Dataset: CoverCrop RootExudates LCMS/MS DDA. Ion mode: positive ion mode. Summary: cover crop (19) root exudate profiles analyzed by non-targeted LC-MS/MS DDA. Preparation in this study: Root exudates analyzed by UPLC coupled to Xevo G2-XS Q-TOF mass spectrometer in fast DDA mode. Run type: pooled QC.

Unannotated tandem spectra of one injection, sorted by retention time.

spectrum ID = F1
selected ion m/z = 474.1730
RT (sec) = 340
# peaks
149.0228 Th / 0.10
207.0659 Th / 0.27
265.1076 Th / 1.00
266.1089 Th / 0.07

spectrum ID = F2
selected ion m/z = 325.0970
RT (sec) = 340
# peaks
100.1187 Th / 0.81
137.0955 Th / 0.28
154.1262 Th / 0.29
184.0670 Th / 0.28
187.1046 Th / 0.30
191.0892 Th / 0.34
195.1103 Th / 0.27
208.1741 Th / 0.34
211.0895 Th / 0.27
212.0272 Th / 0.34
212.1456 Th / 0.29
213.2065 Th / 0.39
227.1051 Th / 0.40
239.1233 Th / 0.31
243.1163 Th / 0.46
244.1416 Th / 0.46
244.1931 Th / 0.30
245.1286 Th / 0.40
251.0908 Th / 1.00
251.2217 Th / 0.51
265.1111 Th / 0.74
307.2004 Th / 0.30

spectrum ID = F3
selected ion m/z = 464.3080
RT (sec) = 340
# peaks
112.1137 Th / 0.16
114.0932 Th / 0.53
114.0991 Th / 0.16
147.1281 Th / 0.18
149.0217 Th / 0.64
149.0305 Th / 0.18
155.1272 Th / 0.17
160.0724 Th / 0.18
193.0519 Th / 0.20
207.0627 Th / 0.36
210.1485 Th / 0.24
213.1953 Th / 0.28
237.0790 Th / 1.00
265.1074 Th / 0.36
266.1098 Th / 0.27
323.2380 Th / 0.16
329.1840 Th / 0.17
333.2713 Th / 0.31
365.3051 Th / 0.15
439.3717 Th / 0.16
447.2857 Th / 0.32
464.3112 Th / 0.40

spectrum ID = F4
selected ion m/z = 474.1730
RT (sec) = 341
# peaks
149.0251 Th / 0.12
207.0659 Th / 0.36
265.1076 Th / 1.00
266.1116 Th / 0.11
439.1613 Th / 0.06

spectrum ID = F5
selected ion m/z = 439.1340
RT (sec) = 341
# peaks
149.0234 Th / 1.00
150.0268 Th / 0.04
157.0505 Th / 0.08
189.0549 Th / 0.40
207.0653 Th / 0.80
208.0690 Th / 0.06
247.0967 Th / 0.15
265.1077 Th / 0.08
277.0712 Th / 0.05

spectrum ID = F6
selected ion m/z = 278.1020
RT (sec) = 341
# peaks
136.1141 Th / 0.12
153.1477 Th / 0.04
180.1035 Th / 0.04
201.0468 Th / 1.00
235.2192 Th / 0.09

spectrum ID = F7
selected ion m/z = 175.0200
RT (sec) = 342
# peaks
65.0387 Th / 0.06
68.0522 Th / 0.04
91.0579 Th / 0.07
92.0518 Th / 0.78
94.0253 Th / 0.05
103.0565 Th / 0.07
104.0531 Th / 0.07
116.0555 Th / 0.06
119.0608 Th / 0.15
119.0858 Th / 0.07
120.0462 Th / 1.00
121.0412 Th / 0.20
121.0478 Th / 0.12
121.0562 Th / 0.04
133.0522 Th / 0.10
147.0563 Th / 0.10
147.0632 Th / 0.05
148.0370 Th / 0.20
148.0440 Th / 0.20
149.0422 Th / 0.06
173.0312 Th / 0.06

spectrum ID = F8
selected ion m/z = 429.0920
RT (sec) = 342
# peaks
149.0243 Th / 0.31
193.0499 Th / 1.00
194.0561 Th / 0.06
237.0768 Th / 0.35

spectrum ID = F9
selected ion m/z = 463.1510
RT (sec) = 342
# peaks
149.0252 Th / 0.62
193.0513 Th / 0.69
207.0664 Th / 0.10
223.1189 Th / 0.04
237.0765 Th / 1.00
265.1086 Th / 0.44
272.2179 Th / 0.04
364.1511 Th / 0.04
463.1576 Th / 0.06

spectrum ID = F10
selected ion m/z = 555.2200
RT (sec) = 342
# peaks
99.0468 Th / 0.36
100.1089 Th / 0.26
108.0001 Th / 0.25
114.0935 Th / 0.24
133.0895 Th / 0.35
149.0217 Th / 0.41
160.0836 Th / 0.22
207.0637 Th / 1.00
221.0932 Th / 0.22
265.1100 Th / 0.34
267.9564 Th / 0.33
351.2566 Th / 0.25
355.3143 Th / 0.28
357.2359 Th / 0.23
363.1086 Th / 0.43
376.2859 Th / 0.22
381.1190 Th / 0.64
386.2993 Th / 0.31
439.1082 Th / 0.32
454.3564 Th / 0.37
458.1708 Th / 0.25
472.7033 Th / 0.40

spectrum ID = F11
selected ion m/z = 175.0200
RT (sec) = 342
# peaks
92.0510 Th / 1.00
93.0483 Th / 0.20
94.0292 Th / 0.24
104.0465 Th / 0.12
105.0484 Th / 0.08
105.0658 Th / 0.05
119.0560 Th / 0.13
119.0817 Th / 0.06
120.0443 Th / 0.98
121.0413 Th / 0.26
121.0494 Th / 0.07
127.0540 Th / 0.06
142.0732 Th / 0.06
145.1030 Th / 0.08
147.0557 Th / 0.21
147.0667 Th / 0.13
148.0364 Th / 0.33
148.0441 Th / 0.23
148.0520 Th / 0.06
149.0418 Th / 0.11
160.0605 Th / 0.07
173.0367 Th / 0.06

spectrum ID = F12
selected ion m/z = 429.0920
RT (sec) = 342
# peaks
149.0240 Th / 0.37
193.0503 Th / 1.00
194.0516 Th / 0.05
237.0761 Th / 0.33
238.0820 Th / 0.04

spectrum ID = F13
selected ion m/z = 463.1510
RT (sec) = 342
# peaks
110.1044 Th / 0.04
149.0235 Th / 0.49
149.0303 Th / 0.27
193.0504 Th / 0.48
207.0629 Th / 0.14
207.0747 Th / 0.05
210.1545 Th / 0.05
237.0765 Th / 1.00
265.1070 Th / 0.30
265.1210 Th / 0.11
266.1121 Th / 0.04
279.2136 Th / 0.04
428.3061 Th / 0.05
446.2591 Th / 0.04

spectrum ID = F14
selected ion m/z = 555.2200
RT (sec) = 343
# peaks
99.0160 Th / 0.51
100.1092 Th / 0.41
114.0917 Th / 0.26
157.0499 Th / 0.29
207.0555 Th / 0.25
207.0670 Th / 1.00
210.1553 Th / 0.35
215.0911 Th / 0.30
228.1607 Th / 0.41
265.1060 Th / 0.28
266.1263 Th / 0.51
308.2784 Th / 0.34
312.1351 Th / 0.31
312.1914 Th / 0.28
349.0721 Th / 0.32
363.1237 Th / 0.27
381.1134 Th / 0.31
382.1358 Th / 0.33
410.3446 Th / 0.54
411.3468 Th / 0.30
445.2297 Th / 0.25
447.1819 Th / 0.26

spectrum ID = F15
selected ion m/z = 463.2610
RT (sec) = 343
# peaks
99.0440 Th / 0.11
111.0463 Th / 0.09
112.1166 Th / 0.13
121.0299 Th / 0.14
135.0590 Th / 0.11
149.0244 Th / 0.52
152.0832 Th / 0.09
191.1690 Th / 0.12
193.0502 Th / 1.00
207.0665 Th / 0.48
208.0734 Th / 0.14
237.0722 Th / 0.82
237.0841 Th / 0.75
265.0978 Th / 0.24
265.1113 Th / 0.50
266.1088 Th / 0.14
364.1273 Th / 0.16
381.2256 Th / 0.17
381.3141 Th / 0.10
419.1718 Th / 0.09
424.2243 Th / 0.11
445.2168 Th / 0.11

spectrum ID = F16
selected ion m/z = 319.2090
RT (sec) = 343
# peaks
98.0978 Th / 0.16
136.1127 Th / 0.12
164.1438 Th / 0.15
187.1168 Th / 0.15
190.1574 Th / 0.15
191.0104 Th / 0.13
204.1775 Th / 1.00
205.1842 Th / 0.16
210.1501 Th / 0.20
212.0779 Th / 0.28
214.0920 Th / 0.15
219.1464 Th / 0.25
237.1535 Th / 0.20
237.1670 Th / 0.29
237.1765 Th / 0.17
238.1824 Th / 0.18
258.2188 Th / 0.16
258.2301 Th / 0.25
259.2245 Th / 0.13
273.2442 Th / 0.52
278.1382 Th / 0.18
302.2309 Th / 0.23

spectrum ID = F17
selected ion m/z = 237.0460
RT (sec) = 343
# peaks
98.0295 Th / 0.04
99.0352 Th / 0.06
111.0467 Th / 0.04
121.0283 Th / 0.06
149.0251 Th / 1.00
193.0505 Th / 0.12
195.1036 Th / 0.07
208.1160 Th / 0.27
209.1269 Th / 0.10
222.1277 Th / 0.17
223.1364 Th / 0.17

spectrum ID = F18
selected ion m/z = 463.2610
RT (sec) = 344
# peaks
112.1101 Th / 0.17
113.1206 Th / 0.12
114.0940 Th / 0.12
115.0551 Th / 0.12
149.0267 Th / 0.25
163.0448 Th / 0.13
189.0550 Th / 0.20
193.0511 Th / 1.00
207.0651 Th / 0.81
207.0838 Th / 0.14
211.1561 Th / 0.13
212.1142 Th / 0.12
237.0706 Th / 0.30
237.0851 Th / 0.38
248.0995 Th / 0.12
257.1972 Th / 0.23
265.1089 Th / 0.98
266.1123 Th / 0.60
277.0678 Th / 0.16
372.7161 Th / 0.15
381.1839 Th / 0.14
445.2791 Th / 0.30

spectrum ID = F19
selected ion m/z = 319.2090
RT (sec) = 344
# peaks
105.0736 Th / 0.16
122.0970 Th / 0.39
123.0578 Th / 0.18
124.1111 Th / 0.22
150.1269 Th / 0.51
155.0822 Th / 0.20
165.0223 Th / 0.17
176.0719 Th / 0.18
190.1599 Th / 0.42
191.1619 Th / 0.17
204.1757 Th / 0.96
205.1376 Th / 0.47
206.1434 Th / 0.28
212.0695 Th / 0.42
220.1435 Th / 0.39
237.1640 Th / 1.00
244.2104 Th / 0.19
258.2230 Th / 1.00
273.2467 Th / 0.58
273.2588 Th / 0.19
274.2501 Th / 0.28
302.1178 Th / 0.30

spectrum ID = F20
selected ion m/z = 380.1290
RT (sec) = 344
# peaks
149.0224 Th / 0.40
149.0327 Th / 0.17
151.0741 Th / 0.06
157.0480 Th / 0.05
189.0569 Th / 0.05
189.0682 Th / 0.07
207.0667 Th / 0.24
231.0141 Th / 0.06
251.1695 Th / 0.04
254.0946 Th / 0.38
255.0990 Th / 0.08
265.1048 Th / 0.04
270.1297 Th / 0.05
336.1737 Th / 1.00
337.1713 Th / 0.08
337.1845 Th / 0.14
339.1330 Th / 0.04
339.1455 Th / 0.05
345.2239 Th / 0.04

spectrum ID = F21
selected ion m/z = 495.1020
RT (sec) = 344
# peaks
112.1098 Th / 0.14
149.0208 Th / 0.27
207.0656 Th / 0.29
232.0711 Th / 1.00
239.1223 Th / 0.12
263.0235 Th / 0.19
265.1049 Th / 0.26
265.1182 Th / 0.16
273.1003 Th / 0.15
284.2157 Th / 0.24
317.0342 Th / 0.31
321.0645 Th / 0.13
397.1581 Th / 0.14
399.2510 Th / 0.11
419.0605 Th / 0.23
423.7456 Th / 0.13
424.3383 Th / 0.16
436.1976 Th / 0.13
451.2168 Th / 0.18
473.3211 Th / 0.13
477.1510 Th / 0.12
487.2575 Th / 0.13

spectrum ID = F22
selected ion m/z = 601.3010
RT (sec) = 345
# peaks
135.0477 Th / 0.44
207.0690 Th / 1.00
221.1203 Th / 0.44
222.0149 Th / 0.48
271.2192 Th / 0.25
301.2159 Th / 0.29
334.1808 Th / 0.32
341.2477 Th / 0.29
342.2127 Th / 0.29
372.1643 Th / 0.28
385.2692 Th / 0.27
436.2341 Th / 0.26
444.2798 Th / 0.25
466.9501 Th / 0.30
483.2372 Th / 0.24
519.1562 Th / 0.26
542.2093 Th / 0.45
543.5583 Th / 0.27
565.2943 Th / 0.76
583.2590 Th / 0.35
583.3214 Th / 0.28
593.9254 Th / 0.26

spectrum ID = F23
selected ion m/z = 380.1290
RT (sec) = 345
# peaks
99.0056 Th / 0.06
99.0125 Th / 0.09
109.0733 Th / 0.12
114.0988 Th / 0.06
149.0239 Th / 0.71
157.0474 Th / 0.18
165.0939 Th / 0.05
189.0556 Th / 0.08
207.0644 Th / 0.41
231.0179 Th / 0.08
254.0939 Th / 0.30
255.0959 Th / 0.08
261.1101 Th / 0.06
272.1622 Th / 0.07
279.7109 Th / 0.10
317.1338 Th / 0.06
321.1310 Th / 0.05
336.1724 Th / 1.00
336.1926 Th / 0.08
337.1752 Th / 0.25
346.2268 Th / 0.06
363.1930 Th / 0.06

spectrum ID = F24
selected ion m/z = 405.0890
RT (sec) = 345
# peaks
149.0243 Th / 0.09
189.0564 Th / 0.07
207.0660 Th / 0.53
265.1075 Th / 1.00
266.1106 Th / 0.09

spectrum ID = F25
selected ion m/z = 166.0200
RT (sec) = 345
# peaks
65.0372 Th / 0.24
65.0443 Th / 0.19
75.0234 Th / 0.15
77.0380 Th / 0.53
77.0477 Th / 0.10
79.0573 Th / 0.19
84.9601 Th / 0.57
91.0541 Th / 0.09
93.0363 Th / 0.11
94.0707 Th / 0.07
105.0334 Th / 0.58
115.0559 Th / 0.07
121.0282 Th / 1.00
121.0378 Th / 0.17
122.0295 Th / 0.16
139.0549 Th / 0.24
140.0523 Th / 0.11
140.0613 Th / 0.23
149.0229 Th / 0.53
149.0292 Th / 0.17
150.0232 Th / 0.09
152.0620 Th / 0.13

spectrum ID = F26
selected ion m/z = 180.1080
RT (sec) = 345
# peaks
53.0418 Th / 0.11
55.0591 Th / 0.10
56.9656 Th / 0.07
70.0692 Th / 0.06
80.0535 Th / 0.07
83.0878 Th / 0.06
91.0533 Th / 0.07
97.0629 Th / 0.07
98.0599 Th / 1.00
98.9364 Th / 0.07
98.9640 Th / 0.39
108.0811 Th / 0.06
132.0411 Th / 0.08
137.0099 Th / 0.08
139.0606 Th / 0.07
140.0498 Th / 0.16
151.0569 Th / 0.12
152.0646 Th / 0.25
154.0596 Th / 0.11
165.0405 Th / 0.06
165.0702 Th / 0.19
178.0663 Th / 0.07

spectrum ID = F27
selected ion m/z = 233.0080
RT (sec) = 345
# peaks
104.0511 Th / 0.13
105.0596 Th / 0.13
116.0551 Th / 0.13
117.0646 Th / 0.11
121.0914 Th / 0.15
128.0501 Th / 0.45
132.0459 Th / 0.13
133.0551 Th / 0.12
143.0891 Th / 0.17
146.0624 Th / 0.57
147.0678 Th / 0.18
160.0404 Th / 0.89
160.0517 Th / 0.16
161.0144 Th / 0.17
161.0236 Th / 0.13
161.0465 Th / 0.37
162.0573 Th / 0.21
163.0078 Th / 0.16
174.0516 Th / 0.11
175.0615 Th / 0.13
190.0184 Th / 0.54
218.0139 Th / 1.00

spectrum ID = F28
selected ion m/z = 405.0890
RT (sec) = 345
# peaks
149.0232 Th / 0.09
189.0569 Th / 0.09
207.0657 Th / 0.58
208.0722 Th / 0.04
265.1074 Th / 1.00
266.1133 Th / 0.09

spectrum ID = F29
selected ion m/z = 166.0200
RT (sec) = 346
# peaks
65.0358 Th / 0.04
65.0409 Th / 0.25
77.0378 Th / 0.21
79.0553 Th / 0.23
84.9617 Th / 0.37
93.0294 Th / 0.05
105.0390 Th / 0.05
115.0539 Th / 0.07
121.0300 Th / 1.00
128.0304 Th / 0.04
139.0516 Th / 0.06
139.0657 Th / 0.05
140.0515 Th / 0.09
148.0430 Th / 0.05
149.0234 Th / 0.25

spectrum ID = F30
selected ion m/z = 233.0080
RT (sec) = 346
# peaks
103.0229 Th / 0.10
104.0537 Th / 0.11
107.0860 Th / 0.10
117.0592 Th / 0.10
118.0651 Th / 0.24
128.0469 Th / 0.20
128.0555 Th / 0.28
133.0573 Th / 0.11
144.0420 Th / 0.10
146.0633 Th / 0.76
147.0654 Th / 0.13
151.0490 Th / 0.11
160.0394 Th / 0.86
160.0514 Th / 0.20
161.0464 Th / 0.10
162.0298 Th / 0.21
162.0553 Th / 0.14
190.0184 Th / 0.65
190.0304 Th / 0.18
200.0057 Th / 0.11
201.0125 Th / 0.15
218.0143 Th / 1.00

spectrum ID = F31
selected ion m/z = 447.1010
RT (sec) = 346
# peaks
114.0915 Th / 0.08
149.0256 Th / 0.75
157.0492 Th / 0.12
157.0585 Th / 0.08
193.0482 Th / 0.13
207.0651 Th / 0.09
215.0946 Th / 0.17
223.0554 Th / 0.14
229.1332 Th / 0.14
229.1468 Th / 0.06
233.0355 Th / 0.31
233.0475 Th / 0.43
234.0443 Th / 0.07
237.0757 Th / 0.29
241.0658 Th / 0.06
247.0585 Th / 0.67
248.0648 Th / 0.12
251.0927 Th / 1.00
252.0981 Th / 0.11
265.1024 Th / 0.14
273.0747 Th / 0.17
391.7552 Th / 0.07

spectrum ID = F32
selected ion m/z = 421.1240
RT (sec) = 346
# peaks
127.0382 Th / 0.04
129.0552 Th / 0.08
149.0250 Th / 1.00
157.0519 Th / 0.08
157.0652 Th / 0.07
165.1354 Th / 0.05
189.0582 Th / 0.22
190.0539 Th / 0.06
191.0707 Th / 0.04
207.0663 Th / 0.81
215.0896 Th / 0.04
247.0869 Th / 0.04
247.0947 Th / 0.08
265.1056 Th / 0.11
265.1180 Th / 0.11
277.0655 Th / 0.24
277.0757 Th / 0.49
278.0804 Th / 0.05
305.1434 Th / 0.06
335.1180 Th / 0.13

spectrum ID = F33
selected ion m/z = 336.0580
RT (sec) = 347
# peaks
149.0282 Th / 0.04
217.0926 Th / 0.07
246.0922 Th / 1.00
247.0950 Th / 0.19
272.0773 Th / 0.05
318.0768 Th / 0.47
319.0818 Th / 0.07

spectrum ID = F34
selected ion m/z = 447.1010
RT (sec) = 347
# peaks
114.0965 Th / 0.10
149.0235 Th / 0.73
157.0488 Th / 0.10
193.0500 Th / 0.24
201.0780 Th / 0.15
207.0657 Th / 0.20
215.0898 Th / 0.14
223.0596 Th / 0.15
224.0634 Th / 0.06
228.1629 Th / 0.05
229.0578 Th / 0.06
229.1358 Th / 0.06
233.0410 Th / 0.55
233.0568 Th / 0.12
237.0749 Th / 0.37
247.0581 Th / 0.65
251.0927 Th / 1.00
252.0971 Th / 0.06
265.1063 Th / 0.06
270.1690 Th / 0.09
273.0740 Th / 0.20
389.0864 Th / 0.10

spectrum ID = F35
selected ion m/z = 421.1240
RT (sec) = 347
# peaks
129.0584 Th / 0.12
149.0249 Th / 1.00
150.0255 Th / 0.05
157.0508 Th / 0.07
189.0540 Th / 0.30
189.0660 Th / 0.07
193.1545 Th / 0.04
207.0662 Th / 0.74
207.0748 Th / 0.22
247.0974 Th / 0.15
265.1077 Th / 0.12
277.0724 Th / 0.48
278.0850 Th / 0.06
335.1169 Th / 0.09

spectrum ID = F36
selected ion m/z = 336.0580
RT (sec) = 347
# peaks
149.0250 Th / 0.12
149.0316 Th / 0.06
246.0920 Th / 1.00
246.1078 Th / 0.19
247.0927 Th / 0.08
247.1046 Th / 0.07
254.1072 Th / 0.06
255.0345 Th / 0.05
272.0721 Th / 0.05
294.1544 Th / 0.06
318.0775 Th / 0.66
319.0911 Th / 0.06

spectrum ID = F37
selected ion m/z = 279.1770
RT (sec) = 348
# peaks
134.0973 Th / 0.15
136.1125 Th / 0.17
146.0962 Th / 0.10
161.1067 Th / 0.16
162.0916 Th / 1.00
163.0979 Th / 0.05
164.1045 Th / 0.05
179.1199 Th / 0.08
197.0871 Th / 0.04
201.0470 Th / 0.49
202.0510 Th / 0.05
243.1880 Th / 0.33
244.1905 Th / 0.06
261.1968 Th / 0.57
262.2016 Th / 0.07

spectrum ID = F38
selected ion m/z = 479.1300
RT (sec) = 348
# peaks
149.0234 Th / 0.06
207.0668 Th / 0.19
229.0487 Th / 0.07
265.1073 Th / 1.00
266.1118 Th / 0.08
421.1092 Th / 0.04

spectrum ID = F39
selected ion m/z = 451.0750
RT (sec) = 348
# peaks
114.0936 Th / 0.10
172.1394 Th / 0.14
207.0705 Th / 0.15
209.0845 Th / 0.12
215.0535 Th / 0.30
215.0668 Th / 0.11
245.0453 Th / 0.11
273.0965 Th / 1.00
274.1061 Th / 0.10
335.1035 Th / 0.12
347.1509 Th / 0.11
353.0935 Th / 0.09
353.1606 Th / 0.09
362.0902 Th / 0.09
370.1664 Th / 0.09
387.1546 Th / 0.10
393.1516 Th / 0.34
393.1700 Th / 0.11
405.1594 Th / 0.11
434.2198 Th / 0.13
435.1612 Th / 0.13
436.2002 Th / 0.10

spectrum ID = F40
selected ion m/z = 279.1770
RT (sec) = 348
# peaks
134.0914 Th / 0.04
134.0997 Th / 0.08
136.1114 Th / 0.14
146.0989 Th / 0.08
149.0240 Th / 0.04
161.1072 Th / 0.17
162.0922 Th / 0.89
163.0925 Th / 0.05
164.1115 Th / 0.05
173.0531 Th / 0.05
179.1197 Th / 0.08
197.0805 Th / 0.04
201.0466 Th / 1.00
202.0529 Th / 0.14
226.1585 Th / 0.06
243.1867 Th / 0.23
243.2061 Th / 0.05
244.1885 Th / 0.04
261.1973 Th / 0.46
262.2021 Th / 0.07

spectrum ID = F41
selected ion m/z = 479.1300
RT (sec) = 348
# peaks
207.0656 Th / 0.19
215.0544 Th / 0.07
229.0487 Th / 0.08
265.1075 Th / 1.00
266.1108 Th / 0.07
375.1024 Th / 0.04
421.1100 Th / 0.05
435.2025 Th / 0.05

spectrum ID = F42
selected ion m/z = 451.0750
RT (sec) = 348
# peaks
112.1117 Th / 0.06
114.0918 Th / 0.06
123.0821 Th / 0.07
161.0947 Th / 0.06
164.0775 Th / 0.05
179.0338 Th / 0.08
191.1125 Th / 0.11
204.9892 Th / 0.06
207.0636 Th / 0.16
215.0584 Th / 0.07
273.0980 Th / 1.00
283.2498 Th / 0.10
296.1597 Th / 0.05
313.7393 Th / 0.06
347.1446 Th / 0.07
370.1075 Th / 0.08
370.2231 Th / 0.07
389.2162 Th / 0.05
393.1460 Th / 0.12
393.1591 Th / 0.07
433.2253 Th / 0.07
434.2048 Th / 0.07

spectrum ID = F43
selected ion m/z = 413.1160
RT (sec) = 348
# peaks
149.0245 Th / 1.00
149.0719 Th / 0.09
167.0833 Th / 0.11
207.0662 Th / 0.63
208.0753 Th / 0.05

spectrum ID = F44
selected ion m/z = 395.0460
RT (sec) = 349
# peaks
149.0238 Th / 1.00
150.0276 Th / 0.06
207.0652 Th / 0.16
207.0791 Th / 0.05
229.0474 Th / 0.04
247.0574 Th / 0.14
313.1557 Th / 0.04

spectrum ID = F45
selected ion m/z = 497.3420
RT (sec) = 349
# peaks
112.1172 Th / 0.21
114.0934 Th / 0.80
149.0236 Th / 0.50
157.0496 Th / 0.66
204.9856 Th / 0.19
207.0647 Th / 1.00
210.1499 Th / 0.35
215.1281 Th / 0.19
229.0403 Th / 0.33
229.0520 Th / 0.82
255.0677 Th / 0.20
263.0793 Th / 0.16
265.1074 Th / 0.49
268.2095 Th / 0.29
268.7191 Th / 0.23
324.1182 Th / 0.17
324.7581 Th / 0.32
324.7693 Th / 0.35
325.2694 Th / 0.36
352.7899 Th / 0.30
399.1768 Th / 0.26
439.3713 Th / 0.22

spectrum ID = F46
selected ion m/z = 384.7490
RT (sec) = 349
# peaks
114.0917 Th / 1.00
121.0981 Th / 0.07
129.0698 Th / 0.06
145.0806 Th / 0.06
149.0162 Th / 0.07
149.0280 Th / 0.14
166.1254 Th / 0.13
196.1755 Th / 0.10
207.0585 Th / 0.08
207.0683 Th / 0.14
209.1701 Th / 0.07
210.1481 Th / 0.15
220.1781 Th / 0.07
241.1377 Th / 0.07
266.2091 Th / 0.11
267.0658 Th / 0.07
282.1492 Th / 0.06
303.1734 Th / 0.07
308.1864 Th / 0.08
326.2802 Th / 0.06
370.1608 Th / 0.08
379.2963 Th / 0.06

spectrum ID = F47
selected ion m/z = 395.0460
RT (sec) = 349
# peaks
121.0293 Th / 0.06
149.0239 Th / 1.00
150.0372 Th / 0.07
189.0171 Th / 0.05
207.0673 Th / 0.30
229.0473 Th / 0.04
247.0501 Th / 0.06
247.0622 Th / 0.13

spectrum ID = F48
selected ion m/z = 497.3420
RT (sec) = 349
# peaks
114.0904 Th / 0.63
149.0194 Th / 0.31
149.0288 Th / 0.68
157.0465 Th / 0.45
157.0557 Th / 0.49
207.0620 Th / 0.91
207.0721 Th / 0.63
208.0668 Th / 0.28
210.1527 Th / 0.45
215.1298 Th / 0.26
228.1542 Th / 0.24
229.0421 Th / 0.59
229.0513 Th / 1.00
265.1065 Th / 0.42
268.2118 Th / 0.42
284.2314 Th / 0.24
325.9925 Th / 0.25
333.2643 Th / 0.38
339.2796 Th / 0.27
349.1530 Th / 0.24
399.1158 Th / 0.24
480.2597 Th / 0.25

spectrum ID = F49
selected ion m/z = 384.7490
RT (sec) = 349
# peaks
57.0341 Th / 0.11
100.1128 Th / 0.19
102.0577 Th / 0.09
114.0907 Th / 1.00
114.0983 Th / 0.60
115.0984 Th / 0.10
149.0253 Th / 0.18
155.1324 Th / 0.19
166.1279 Th / 0.21
196.1754 Th / 0.14
207.0660 Th / 0.20
210.1368 Th / 0.10
210.1562 Th / 0.27
221.1163 Th / 0.19
226.0536 Th / 0.15
266.2113 Th / 0.29
283.2462 Th / 0.19
303.1711 Th / 0.12
304.1392 Th / 0.10
304.1755 Th / 0.16
304.1897 Th / 0.11
367.1862 Th / 0.11

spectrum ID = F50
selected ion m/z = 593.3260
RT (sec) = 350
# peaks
89.0661 Th / 0.12
110.0703 Th / 0.12
144.0781 Th / 0.40
144.0838 Th / 0.11
149.0301 Th / 0.14
166.0919 Th / 0.23
171.0660 Th / 0.10
177.1099 Th / 0.12
188.1005 Th / 0.11
207.0592 Th / 0.11
207.0743 Th / 0.21
263.0244 Th / 0.10
338.0897 Th / 0.12
353.3116 Th / 0.13
397.1227 Th / 0.09
421.1065 Th / 0.11
472.5716 Th / 0.15
485.8058 Th / 0.11
503.8033 Th / 0.11
507.3415 Th / 0.10
546.3740 Th / 0.15
593.3185 Th / 1.00

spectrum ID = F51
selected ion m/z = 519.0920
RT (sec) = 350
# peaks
96.0819 Th / 0.13
114.0910 Th / 0.27
149.0282 Th / 0.23
157.0525 Th / 0.20
179.0321 Th / 0.78
184.1430 Th / 0.16
207.0627 Th / 0.29
229.0373 Th / 0.12
265.1005 Th / 0.15
265.1100 Th / 0.20
285.1724 Th / 0.16
318.1466 Th / 0.12
340.2704 Th / 0.12
363.0659 Th / 0.23
363.0845 Th / 0.14
375.6889 Th / 0.20
389.8139 Th / 0.11
403.0992 Th / 1.00
404.1094 Th / 0.31
421.1910 Th / 0.12
501.1647 Th / 0.16
505.8750 Th / 0.19

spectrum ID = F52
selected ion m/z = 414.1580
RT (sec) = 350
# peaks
108.0950 Th / 0.15
111.0424 Th / 0.18
114.0994 Th / 0.18
121.0283 Th / 0.16
149.0233 Th / 1.00
149.0359 Th / 0.17
150.0252 Th / 0.70
167.0892 Th / 0.28
207.0653 Th / 0.45
208.0686 Th / 0.55
208.0846 Th / 0.24
218.0907 Th / 0.21
225.0622 Th / 0.15
229.1281 Th / 0.16
268.2139 Th / 0.17
278.1218 Th / 0.16
332.1293 Th / 0.22
332.2115 Th / 0.23
340.1741 Th / 0.24
343.1366 Th / 0.37
343.1526 Th / 0.21
351.2386 Th / 0.18

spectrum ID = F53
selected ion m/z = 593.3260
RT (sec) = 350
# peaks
149.0261 Th / 0.21
166.0977 Th / 0.20
177.1301 Th / 0.24
188.0976 Th / 0.12
193.0566 Th / 0.16
207.0708 Th / 0.19
208.0775 Th / 0.25
208.1426 Th / 0.13
217.1688 Th / 0.13
223.1713 Th / 0.15
317.1939 Th / 0.13
421.1124 Th / 0.12
444.2170 Th / 0.16
455.2670 Th / 0.12
494.1852 Th / 0.13
506.8235 Th / 0.13
511.1852 Th / 0.14
516.1493 Th / 0.19
576.3153 Th / 0.13
582.1453 Th / 0.12
585.9570 Th / 0.18
593.3246 Th / 1.00

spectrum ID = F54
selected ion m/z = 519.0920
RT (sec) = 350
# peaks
100.1118 Th / 0.26
114.0947 Th / 0.24
149.0267 Th / 0.17
179.0320 Th / 0.74
194.1611 Th / 0.14
207.0652 Th / 0.39
209.1722 Th / 0.17
266.1109 Th / 0.22
312.1462 Th / 0.14
313.0982 Th / 0.14
331.0817 Th / 0.13
334.2716 Th / 0.16
363.0652 Th / 0.23
363.1075 Th / 0.14
395.1527 Th / 0.20
403.1030 Th / 1.00
404.1038 Th / 0.18
404.1195 Th / 0.32
429.1192 Th / 0.17
470.3888 Th / 0.14
476.3109 Th / 0.15
501.3030 Th / 0.22

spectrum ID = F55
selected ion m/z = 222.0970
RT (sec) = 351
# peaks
91.0604 Th / 0.04
122.0249 Th / 0.10
136.0242 Th / 0.06
147.0062 Th / 0.09
151.0419 Th / 0.04
151.0589 Th / 0.06
152.0320 Th / 0.06
164.0526 Th / 0.05
165.0669 Th / 0.06
165.0772 Th / 0.05
166.0757 Th / 0.08
177.0559 Th / 0.06
178.0554 Th / 0.05
179.0428 Th / 0.09
192.0812 Th / 0.10
195.0997 Th / 0.05
205.0882 Th / 0.08
206.0963 Th / 0.08
206.1088 Th / 0.06
207.1044 Th / 1.00
208.1078 Th / 0.14
220.1166 Th / 0.21

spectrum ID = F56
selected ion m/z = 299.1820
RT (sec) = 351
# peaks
135.0563 Th / 0.43
217.1339 Th / 1.00
218.1356 Th / 0.07

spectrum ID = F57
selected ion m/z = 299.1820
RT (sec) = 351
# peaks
135.0565 Th / 0.39
217.1336 Th / 1.00
218.1368 Th / 0.10

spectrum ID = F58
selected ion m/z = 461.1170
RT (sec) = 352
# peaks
149.0242 Th / 0.39
157.0505 Th / 0.09
207.0658 Th / 0.33
215.0920 Th / 0.11
265.1073 Th / 1.00
266.1105 Th / 0.10
287.0920 Th / 0.12

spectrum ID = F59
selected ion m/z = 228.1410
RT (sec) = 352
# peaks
156.0869 Th / 0.04
171.1051 Th / 0.14
184.1098 Th / 0.17
185.1211 Th / 0.23
198.1260 Th / 0.10
199.1375 Th / 1.00
200.1405 Th / 0.17
213.1517 Th / 0.32
214.1553 Th / 0.06

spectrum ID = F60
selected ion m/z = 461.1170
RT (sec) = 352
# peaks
149.0236 Th / 0.38
157.0512 Th / 0.06
207.0654 Th / 0.33
215.0917 Th / 0.11
247.0590 Th / 0.05
265.1074 Th / 1.00
266.1123 Th / 0.11
287.0903 Th / 0.10
